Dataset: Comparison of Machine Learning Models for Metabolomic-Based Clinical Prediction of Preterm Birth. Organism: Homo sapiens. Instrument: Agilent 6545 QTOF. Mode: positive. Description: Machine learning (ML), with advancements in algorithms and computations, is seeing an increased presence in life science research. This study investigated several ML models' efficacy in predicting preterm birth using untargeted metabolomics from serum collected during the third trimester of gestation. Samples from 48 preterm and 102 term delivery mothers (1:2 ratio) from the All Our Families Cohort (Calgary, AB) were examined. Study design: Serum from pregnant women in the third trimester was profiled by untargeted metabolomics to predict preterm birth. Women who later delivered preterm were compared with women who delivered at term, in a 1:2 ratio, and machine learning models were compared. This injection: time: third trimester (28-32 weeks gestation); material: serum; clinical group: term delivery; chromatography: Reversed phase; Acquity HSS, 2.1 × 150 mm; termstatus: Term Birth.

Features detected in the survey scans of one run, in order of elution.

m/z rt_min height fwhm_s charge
397.305 3.54 7.6e2 3 -
115.076 3.54 5.8e2 5 -
192.063 3.54 4.5e2 3 -
242.139 3.55 5.9e2 4 -
388.183 3.55 5.0e2 4 -
337.172 3.55 1.3e3 5 -
231.170 3.55 1.2e3 3 -
189.014 3.55 1.0e3 5 -
404.214 3.56 2.3e3 7 1
341.058 3.56 5.3e2 3 -
283.167 3.56 4.8e2 4 -
126.039 3.56 1.2e3 4 -
568.259 3.56 5.0e2 3 -
226.016 3.57 3.4e3 4 1
479.122 3.57 2.3e3 2 1
96.520 3.57 1.7e3 3 -
215.076 3.57 1.4e3 2 -
193.045 3.57 1.4e3 4 -
210.044 3.57 1.2e3 4 -
321.062 3.57 1.1e3 3 -
457.140 3.57 1.0e3 2 -
238.107 3.57 8.6e2 11 -
138.091 3.57 7.5e2 4 -
391.126 3.57 6.2e2 3 -
237.004 3.57 6.1e2 5 -
693.366 3.57 5.8e2 7 -
291.132 3.57 5.7e2 8 -
473.106 3.57 5.7e2 2 -
575.303 3.57 5.7e2 6 -
97.991 3.57 5.6e2 6 -
315.051 3.57 5.2e2 2 -
277.037 3.57 5.0e2 4 -
641.122 3.57 4.8e2 2 -
325.125 3.57 4.7e2 3 -
314.044 3.57 4.6e2 2 -
373.109 3.57 4.5e2 2 -
95.049 3.57 4.5e2 3 -
379.133 3.57 1.2e3 3 -
215.023 3.57 1.1e3 4 -
106.027 3.57 1.1e3 4 -
187.028 3.57 9.4e2 3 -
260.011 3.57 5.5e2 4 -
131.070 3.57 5.2e2 2 -
187.096 3.58 1.4e3 4 -
285.118 3.58 1.1e3 3 -
273.157 3.58 1.1e3 3 -
195.149 3.58 1.1e3 3 -
582.298 3.58 1.0e3 3 1
148.112 3.58 6.4e2 4 -
103.590 3.59 2.7e3 3 -
209.128 3.59 2.7e3 3 1
180.100 3.59 2.3e3 5 -
448.240 3.59 1.5e3 6 1
410.227 3.59 1.3e3 7 -
168.100 3.59 1.0e3 4 -
546.296 3.59 7.7e2 5 -
433.212 3.59 7.4e2 6 -
128.106 3.59 6.6e2 4 -
262.126 3.59 6.0e2 5 -
345.151 3.59 4.5e2 5 -
56.049 3.60 1.3e3 3 -
126.593 3.60 1.1e3 4 -
158.118 3.60 8.0e2 6 -
165.138 3.60 5.3e2 4 -
418.228 3.60 3.2e3 8 1
184.169 3.60 1.9e3 4 -
543.283 3.60 1.7e3 5 1
200.128 3.60 1.7e3 3 -
245.099 3.60 1.4e3 7 -
617.314 3.60 1.4e3 7 1
199.058 3.60 1.2e3 4 -
180.063 3.60 7.5e2 4 -
319.162 3.61 3.0e3 9 1
182.080 3.61 2.1e3 4 -
154.084 3.61 2.7e3 3 -
132.102 3.61 2.0e3 4 -
216.123 3.61 9.5e2 3 -
216.054 3.61 5.0e2 3 -
219.110 3.62 2.9e3 3 -
275.136 3.62 1.1e3 8 -
243.120 3.62 8.8e2 5 -
271.165 3.62 6.7e2 4 -
106.041 3.62 5.7e2 7 -
259.151 3.62 1.2e3 3 -
221.078 3.63 3.3e3 6 -
515.283 3.63 8.0e2 3 -
174.092 3.63 7.8e2 3 -
478.251 3.63 2.8e3 4 1
653.362 3.63 5.1e2 2 -
374.203 3.63 4.8e2 3 -
175.084 3.63 4.5e2 3 -
189.123 3.64 1.4e3 3 -
437.225 3.64 1.1e3 3 -
194.079 3.64 5.7e2 8 -
556.308 3.64 5.4e2 5 -
215.089 3.65 1.9e3 4 -
190.084 3.65 4.8e2 3 -
185.105 3.66 6.4e2 4 -
413.215 3.66 2.0e3 5 1
227.175 3.66 1.6e3 3 -
